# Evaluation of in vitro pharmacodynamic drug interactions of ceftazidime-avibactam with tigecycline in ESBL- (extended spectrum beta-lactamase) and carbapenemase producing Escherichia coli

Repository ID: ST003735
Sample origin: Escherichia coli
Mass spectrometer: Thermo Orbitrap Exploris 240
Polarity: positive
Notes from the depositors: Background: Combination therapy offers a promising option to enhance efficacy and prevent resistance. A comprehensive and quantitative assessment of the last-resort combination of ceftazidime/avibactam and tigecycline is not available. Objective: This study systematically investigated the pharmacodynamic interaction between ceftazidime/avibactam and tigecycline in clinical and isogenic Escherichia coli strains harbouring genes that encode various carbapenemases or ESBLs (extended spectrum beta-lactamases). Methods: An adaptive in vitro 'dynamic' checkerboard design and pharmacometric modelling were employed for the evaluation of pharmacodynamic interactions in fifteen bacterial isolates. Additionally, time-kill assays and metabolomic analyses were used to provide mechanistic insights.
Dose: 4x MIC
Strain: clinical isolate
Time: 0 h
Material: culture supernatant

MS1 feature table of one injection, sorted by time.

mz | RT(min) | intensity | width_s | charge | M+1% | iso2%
150.058 | 10.05 | 4.3e6 | 26 | - | - | -
148.060 | 10.05 | 2.2e6 | 8 | - | - | -
450.187 | 10.05 | 7.9e5 | 7 | - | - | -
493.250 | 10.07 | 4.4e6 | 6 | 1 | 22 | 4
446.297 | 10.07 | 2.5e6 | 13 | 1 | 22 | -
72.079 | 10.07 | 1.3e6 | 9 | - | - | -
248.126 | 10.07 | 1.2e6 | 8 | - | - | -
258.156 | 10.07 | 6.4e5 | 9 | - | - | -
334.160 | 10.08 | 3.7e6 | 8 | - | - | -
133.061 | 10.08 | 3.6e6 | 3 | - | - | -
473.224 | 10.08 | 1.2e6 | 8 | 1 | 19 | -
580.281 | 10.08 | 9.7e5 | 6 | 1 | 25 | 85
478.193 | 10.08 | 6.6e5 | 6 | 1 | 27 | -
84.081 | 10.08 | 5.7e5 | 19 | - | - | -
269.113 | 10.10 | 4.8e6 | 6 | 1 | 12 | -
475.239 | 10.10 | 2.2e6 | 19 | 1 | 21 | -
291.097 | 10.11 | 1.5e6 | 9 | 1 | 19 | -
304.150 | 10.11 | 6.3e5 | 9 | - | - | -
624.297 | 10.11 | 5.7e5 | 15 | - | - | -
90.055 | 10.13 | 5.2e6 | 11 | - | - | -
190.118 | 10.13 | 3.5e6 | 6 | 1 | 8 | -
458.297 | 10.13 | 6.2e5 | 8 | 1 | 27 | -
237.134 | 10.13 | 6.0e5 | 8 | - | - | -
414.209 | 10.15 | 1.9e6 | 6 | 1 | 14 | -
175.107 | 10.15 | 1.4e6 | 8 | 1 | 10 | -
256.142 | 10.15 | 1.0e6 | 7 | - | - | -
403.218 | 10.15 | 6.9e5 | 7 | - | - | -
88.039 | 10.16 | 4.2e6 | 5 | - | - | -
179.128 | 10.16 | 2.1e6 | 9 | 2 | 21 | -
87.055 | 10.16 | 1.5e6 | 6 | - | - | -
751.372 | 10.16 | 1.4e6 | 8 | 1 | 43 | -
515.256 | 10.16 | 7.6e5 | 6 | - | - | -
388.135 | 10.16 | 7.4e5 | 5 | - | - | -
329.182 | 10.16 | 6.4e5 | 17 | - | - | -
269.150 | 10.18 | 1.7e6 | 8 | - | - | -
437.250 | 10.18 | 6.7e5 | 8 | - | - | -
587.260 | 10.19 | 3.5e6 | 8 | 1 | 19 | -
251.150 | 10.19 | 3.2e6 | 39 | - | - | -
269.168 | 10.19 | 3.1e6 | 13 | - | - | -
74.060 | 10.19 | 2.1e6 | 13 | - | - | -
358.246 | 10.19 | 9.6e5 | 8 | - | - | -
260.124 | 10.19 | 6.9e5 | 9 | - | - | -
410.155 | 10.19 | 5.8e5 | 7 | - | - | -
191.102 | 10.21 | 3.2e6 | 10 | 1 | 9 | -
345.249 | 10.21 | 2.1e6 | 10 | 1 | 20 | -
457.240 | 10.21 | 2.0e6 | 11 | 1 | 19 | -
561.798 | 10.21 | 1.4e6 | 9 | 2 | 47 | -
83.060 | 10.21 | 1.4e6 | 7 | - | - | -
376.182 | 10.21 | 7.1e5 | 6 | - | - | -
357.263 | 10.21 | 5.9e5 | 7 | - | - | -
270.158 | 10.22 | 3.6e6 | 16 | - | - | -
270.181 | 10.22 | 2.7e6 | 13 | 1 | 13 | -
67.291 | 10.22 | 6.8e5 | 15 | - | - | -
216.086 | 10.22 | 6.5e5 | 9 | - | - | -
384.187 | 10.24 | 4.8e6 | 11 | 1 | 18 | -
156.077 | 10.24 | 3.1e6 | 17 | - | - | -
525.339 | 10.24 | 2.8e6 | 25 | 1 | 26 | -
354.213 | 10.24 | 6.9e5 | 11 | - | - | -
359.240 | 10.24 | 6.8e5 | 7 | - | - | -
513.313 | 10.24 | 6.6e5 | 8 | - | - | -
110.071 | 10.24 | 6.5e5 | 20 | - | - | -
568.272 | 10.25 | 3.6e6 | 18 | 1 | 26 | 5
269.151 | 10.25 | 2.1e6 | 15 | - | - | -
346.054 | 10.25 | 9.8e5 | 6 | - | - | -
450.187 | 10.25 | 8.2e5 | 7 | - | - | -
390.187 | 10.27 | 2.0e6 | 8 | 1 | 23 | -
245.104 | 10.27 | 1.2e6 | 4 | - | - | -
484.203 | 10.27 | 7.3e5 | 7 | - | - | -
331.161 | 10.27 | 6.9e5 | 10 | - | - | -
272.135 | 10.30 | 4.0e6 | 8 | 1 | 15 | -
74.060 | 10.30 | 1.8e6 | 23 | - | - | -
245.120 | 10.32 | 1.5e6 | 9 | - | - | -
537.266 | 10.32 | 1.3e6 | 7 | 1 | 35 | -
555.229 | 10.32 | 1.3e6 | 7 | 1 | 28 | -
412.184 | 10.32 | 9.8e5 | 10 | - | - | -
568.260 | 10.32 | 8.6e5 | 6 | 1 | 23 | -
513.266 | 10.32 | 6.0e5 | 9 | - | - | -
267.095 | 10.33 | 1.2e6 | 9 | 1 | 11 | -
756.359 | 10.33 | 7.4e5 | 7 | - | - | -
269.145 | 10.33 | 5.7e5 | 5 | - | - | -
269.219 | 10.33 | 5.7e5 | 7 | - | - | -
502.250 | 10.35 | 3.0e6 | 7 | 1 | 21 | -
246.110 | 10.35 | 1.7e6 | 9 | - | - | -
516.313 | 10.35 | 1.6e6 | 11 | 1 | 30 | -
515.282 | 10.35 | 1.2e6 | 7 | 1 | 25 | -
591.297 | 10.35 | 9.4e5 | 7 | 1 | 30 | -
755.355 | 10.35 | 9.0e5 | 10 | - | - | -
356.143 | 10.35 | 5.7e5 | 10 | - | - | -
489.219 | 10.36 | 2.2e6 | 7 | 1 | 27 | -
578.266 | 10.36 | 2.0e6 | 7 | 1 | 30 | -
70.064 | 10.36 | 1.5e6 | 11 | - | - | -
343.172 | 10.36 | 6.2e5 | 8 | - | - | -
536.307 | 10.38 | 9.8e5 | 8 | 1 | 29 | -
460.312 | 10.39 | 6.4e6 | 10 | 1 | 24 | 4
233.956 | 10.39 | 1.1e6 | 6 | - | - | -
237.963 | 10.39 | 5.7e5 | 6 | - | - | -
475.239 | 10.41 | 1.7e6 | 7 | 1 | 19 | -
604.281 | 10.41 | 7.1e5 | 17 | - | - | -
199.082 | 10.41 | 6.3e5 | 7 | - | - | -
276.107 | 10.42 | 5.3e6 | 6 | 1 | 13 | -
150.058 | 10.42 | 3.5e6 | 6 | - | - | -
72.081 | 10.42 | 3.5e6 | 16 | - | - | -
256.165 | 10.42 | 2.5e6 | 7 | 1 | 15 | -
227.655 | 10.42 | 1.6e6 | 13 | 2 | 25 | -
318.166 | 10.42 | 1.1e6 | 7 | - | - | -
428.286 | 10.42 | 9.7e5 | 16 | 1 | 31 | -
361.171 | 10.42 | 6.8e5 | 6 | - | - | -
409.255 | 10.42 | 6.3e5 | 8 | 1 | 27 | -
323.184 | 10.44 | 1.7e6 | 7 | - | - | -
118.086 | 10.45 | 5.9e6 | 23 | - | - | -
244.129 | 10.45 | 3.6e6 | 7 | 1 | 14 | -
586.282 | 10.45 | 2.9e6 | 11 | 1 | 31 | 8
191.102 | 10.45 | 2.5e6 | 6 | 1 | 9 | -
517.286 | 10.45 | 1.2e6 | 7 | 1 | 26 | -
173.092 | 10.45 | 8.8e5 | 12 | - | - | -
365.218 | 10.45 | 5.7e5 | 9 | 1 | 25 | -
258.156 | 10.47 | 1.0e6 | 8 | - | - | -
290.123 | 10.47 | 9.3e5 | 10 | - | - | -
168.077 | 10.49 | 4.8e6 | 7 | 1 | 7 | -
372.187 | 10.49 | 1.1e6 | 8 | 1 | 18 | -
100.076 | 10.49 | 7.8e5 | 248 | - | - | -
231.097 | 10.50 | 4.3e6 | 6 | 1 | 11 | -
229.129 | 10.50 | 1.9e6 | 8 | 1 | 10 | -
506.224 | 10.50 | 6.8e5 | 7 | 1 | 24 | -
460.233 | 10.50 | 6.6e5 | 8 | - | - | -
467.261 | 10.52 | 1.5e6 | 8 | 1 | 25 | -
244.165 | 10.52 | 8.5e5 | 9 | - | - | -
485.235 | 10.52 | 7.3e5 | 15 | - | - | -
227.102 | 10.53 | 2.8e6 | 17 | - | - | -
230.150 | 10.53 | 9.7e5 | 8 | 1 | 12 | -
86.096 | 10.55 | 5.1e6 | 6 | - | - | -
311.123 | 10.55 | 2.8e6 | 7 | 1 | 18 | -
293.113 | 10.55 | 1.9e6 | 7 | 1 | 15 | -
230.113 | 10.55 | 9.2e5 | 7 | 1 | 8 | -
346.161 | 10.55 | 7.0e5 | 7 | - | - | -
275.135 | 10.55 | 6.2e5 | 6 | - | - | -
90.055 | 10.56 | 5.3e6 | 14 | - | - | -
147.076 | 10.56 | 4.1e6 | 9 | 1 | 5 | -
203.102 | 10.56 | 1.5e6 | 9 | 1 | 11 | -
120.081 | 10.56 | 1.5e6 | 18 | - | - | -
520.276 | 10.56 | 1.0e6 | 19 | 1 | 29 | -
581.814 | 10.58 | 1.0e6 | 14 | 1 | 27 | -
556.272 | 10.58 | 8.8e5 | 14 | 1 | 22 | -
359.265 | 10.59 | 7.6e5 | 13 | 1 | 18 | -
458.297 | 10.59 | 7.3e5 | 8 | 1 | 27 | -
186.124 | 10.61 | 4.1e6 | 5 | - | - | -
562.271 | 10.61 | 1.0e6 | 7 | 1 | 28 | -
414.198 | 10.61 | 9.2e5 | 10 | 1 | 21 | -
511.323 | 10.61 | 6.5e5 | 11 | - | - | -
72.081 | 10.63 | 3.3e6 | 6 | - | - | -
345.224 | 10.64 | 1.5e6 | 9 | 1 | 19 | -
358.172 | 10.64 | 6.2e5 | 7 | - | - | -
74.060 | 10.66 | 1.4e6 | 26 | - | - | -
290.209 | 10.67 | 1.3e6 | 7 | 1 | 22 | -
495.267 | 10.67 | 5.8e5 | 7 | 1 | 24 | -
147.076 | 10.69 | 2.9e6 | 5 | - | - | -
176.103 | 10.69 | 1.8e6 | 3 | - | - | -
120.081 | 10.70 | 1.4e6 | 6 | - | - | -
120.065 | 10.72 | 4.3e6 | 6 | - | - | -
159.076 | 10.72 | 4.1e6 | 4 | 1 | 6 | -
323.184 | 10.72 | 1.7e6 | 8 | 1 | 7 | 11
362.155 | 10.72 | 1.0e6 | 8 | 1 | 21 | -
575.398 | 10.72 | 6.4e5 | 11 | 1 | 30 | -
289.200 | 10.73 | 5.1e6 | 19 | - | - | -
106.050 | 10.73 | 3.6e6 | 23 | - | - | -
70.064 | 10.73 | 1.4e6 | 13 | - | - | -
612.298 | 10.73 | 7.9e5 | 13 | - | - | -
72.051 | 10.73 | 6.3e5 | 23 | - | - | -
310.184 | 10.73 | 6.1e5 | 16 | - | - | -
189.087 | 10.75 | 2.1e6 | 7 | - | - | -
322.177 | 10.75 | 8.5e5 | 7 | - | - | -
176.103 | 10.76 | 6.0e6 | 6 | 1 | 7 | -
237.090 | 10.76 | 3.5e6 | 11 | - | - | -
72.081 | 10.76 | 3.2e6 | 4 | - | - | -
288.194 | 10.76 | 2.5e6 | 3 | 1 | 11 | -
203.150 | 10.76 | 2.4e6 | 10 | 1 | 14 | -
288.193 | 10.76 | 2.1e6 | 20 | 1 | 13 | -
272.135 | 10.76 | 9.7e5 | 7 | - | - | -
376.171 | 10.76 | 7.1e5 | 18 | - | - | -
120.065 | 10.78 | 4.5e6 | 28 | - | - | -
150.058 | 10.79 | 3.4e6 | 19 | - | - | -
603.334 | 10.81 | 3.1e6 | 8 | 1 | 30 | 6
148.060 | 10.81 | 2.7e6 | 5 | - | - | -
175.119 | 10.81 | 6.7e5 | 17 | - | - | -
130.050 | 10.83 | 1.9e6 | 3 | - | - | -
467.260 | 10.83 | 9.0e5 | 8 | 1 | 21 | -
186.622 | 10.83 | 5.9e5 | 7 | - | - | -
274.187 | 10.84 | 4.6e6 | 10 | 1 | 13 | -
72.081 | 10.84 | 3.0e6 | 16 | - | - | -
84.044 | 10.84 | 1.7e6 | 4 | - | - | -
389.119 | 10.84 | 1.2e6 | 6 | - | - | -
372.237 | 10.84 | 1.0e6 | 6 | - | - | -
330.177 | 10.86 | 2.0e6 | 6 | 1 | 16 | -
428.261 | 10.86 | 1.8e6 | 7 | 1 | 27 | -
744.351 | 10.86 | 6.4e5 | 6 | 1 | 43 | -
414.198 | 10.87 | 1.2e6 | 10 | 1 | 19 | -
359.240 | 10.87 | 7.9e5 | 7 | - | - | -
444.281 | 10.87 | 6.4e5 | 9 | - | - | -
457.240 | 10.89 | 4.2e6 | 6 | 1 | 24 | -
346.183 | 10.89 | 1.6e6 | 6 | - | - | -
